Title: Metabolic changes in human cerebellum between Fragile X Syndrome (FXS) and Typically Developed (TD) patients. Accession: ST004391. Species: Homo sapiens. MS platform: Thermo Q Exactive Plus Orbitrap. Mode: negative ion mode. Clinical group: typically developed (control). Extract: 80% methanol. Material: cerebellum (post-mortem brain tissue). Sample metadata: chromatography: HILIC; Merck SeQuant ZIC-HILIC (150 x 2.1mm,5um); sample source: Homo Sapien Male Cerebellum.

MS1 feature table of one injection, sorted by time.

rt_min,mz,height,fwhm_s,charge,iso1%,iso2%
2.31,242.176,2.3e5,7,1,12,-
2.31,92.024,2.1e5,12,-,-,-
2.31,277.156,2.1e5,9,1,16,-
2.31,150.066,2.1e5,22,-,-,-
2.31,111.055,1.6e5,6,-,-,-
2.31,86.023,1.6e5,6,-,-,-
2.31,138.066,1.5e5,10,-,-,-
2.31,175.062,1.4e5,12,-,-,-
2.31,114.018,1.4e5,10,-,-,-
2.31,124.051,1.4e5,12,-,-,-
2.31,147.067,1.3e5,13,-,-,-
2.31,125.035,1.1e5,12,-,-,-
2.31,110.035,9.8e4,12,-,-,-
2.31,97.039,8.8e4,9,-,-,-
2.31,100.039,6.7e4,12,-,-,-
2.31,96.055,5.5e4,9,-,-,-
2.31,113.034,4.8e4,13,-,-,-
2.31,173.100,4.4e4,7,-,-,-
2.31,115.050,2.9e4,7,-,-,-
2.31,132.899,2.5e4,19,-,-,-
2.31,448.307,4.2e4,9,-,-,-
2.31,225.007,3.0e4,11,-,-,-
2.33,159.102,9.9e4,7,-,-,-
2.36,771.933,2.1e5,10,2,74,-
2.36,159.084,1.8e5,7,-,-,-
2.36,133.051,1.4e5,15,-,-,-
2.36,118.040,1.4e5,15,-,-,-
2.36,122.897,4.7e4,13,-,-,-
2.36,514.285,4.6e4,6,1,30,-
2.36,343.097,2.7e4,6,-,-,-
2.38,263.628,1.3e5,6,2,20,-
2.38,107.043,1.2e5,15,-,-,-
2.38,162.066,1.0e5,31,-,-,-
2.38,228.160,8.1e4,4,-,-,-
2.38,146.071,8.1e4,15,-,-,-
2.38,207.012,6.5e4,7,-,-,-
2.38,161.046,5.3e4,13,-,-,-
2.38,145.086,5.2e4,10,-,-,-
2.38,215.110,4.3e4,6,-,-,-
2.38,149.060,3.7e4,231,-,-,-
2.38,185.027,3.4e4,6,-,-,-
2.38,215.093,3.0e4,10,-,-,-
2.38,152.071,3.0e4,7,-,-,-
2.38,144.974,3.0e4,60,-,-,-
2.38,183.102,2.9e4,12,-,-,-
2.38,200.057,2.6e4,6,-,-,-
2.38,952.502,2.5e4,10,-,-,-
2.39,385.052,6.1e4,4,-,-,-
2.39,431.229,3.3e4,6,-,-,-
2.41,285.126,2.2e5,4,1,17,-
2.41,131.035,1.9e5,13,-,-,-
2.41,121.028,1.8e5,15,1,12,-
2.41,112.984,1.5e5,41,-,-,-
2.41,263.140,1.4e5,6,1,20,-
2.41,916.474,1.3e5,6,2,71,-
2.41,836.454,9.3e4,9,2,111,-
2.41,261.128,8.0e4,6,1,17,5
2.41,722.354,7.5e4,7,3,128,-
2.41,102.055,5.7e4,4,-,-,-
2.41,938.485,5.6e4,9,2,91,-
2.41,786.451,4.5e4,13,-,-,-
2.41,243.124,3.6e4,6,-,-,-
2.41,191.093,3.5e4,6,-,-,-
2.41,614.538,2.8e4,7,-,-,-
2.41,385.224,2.7e4,9,1,18,-
2.41,464.302,6.5e4,5,1,33,-
2.41,273.146,4.7e4,4,-,-,-
2.41,316.167,3.7e4,7,1,14,-
2.41,611.318,2.9e4,6,3,84,-
2.41,330.204,2.9e4,6,-,-,-
2.43,926.486,2.2e5,7,2,103,-
2.43,261.134,2.0e5,6,1,11,-
2.43,206.082,1.7e5,6,-,-,-
2.43,101.944,1.5e5,7,-,-,-
2.43,102.000,1.4e5,7,-,-,-
2.43,173.118,1.4e5,6,-,-,-
2.43,218.082,1.0e5,6,-,-,-
2.43,903.465,8.7e4,6,2,113,-
2.43,940.501,8.3e4,7,2,106,-
2.43,336.019,6.8e4,6,1,18,-
2.43,880.462,5.8e4,7,2,76,-
2.43,299.089,5.2e4,4,-,-,-
2.43,101.942,4.7e4,7,-,-,-
2.43,101.998,4.5e4,6,-,-,-
2.43,103.557,4.4e4,7,-,-,-
2.43,199.097,3.7e4,19,-,-,-
2.43,732.367,3.7e4,6,-,-,-
2.43,586.639,3.6e4,6,3,76,-
2.43,78.744,3.5e4,6,-,-,-
2.43,302.034,3.5e4,7,-,-,-
2.43,300.193,3.3e4,5,-,-,-
2.43,924.488,3.3e4,6,-,-,-
2.43,928.471,3.2e4,6,2,99,-
2.43,930.992,3.2e4,6,-,-,-
2.43,265.104,3.1e4,4,-,-,-
2.43,259.130,2.9e4,7,-,-,-
2.43,427.219,2.7e4,6,-,-,-
2.43,329.081,2.5e4,9,-,-,-
2.43,227.140,6.4e4,9,-,-,-
2.43,383.193,2.9e4,6,-,-,-
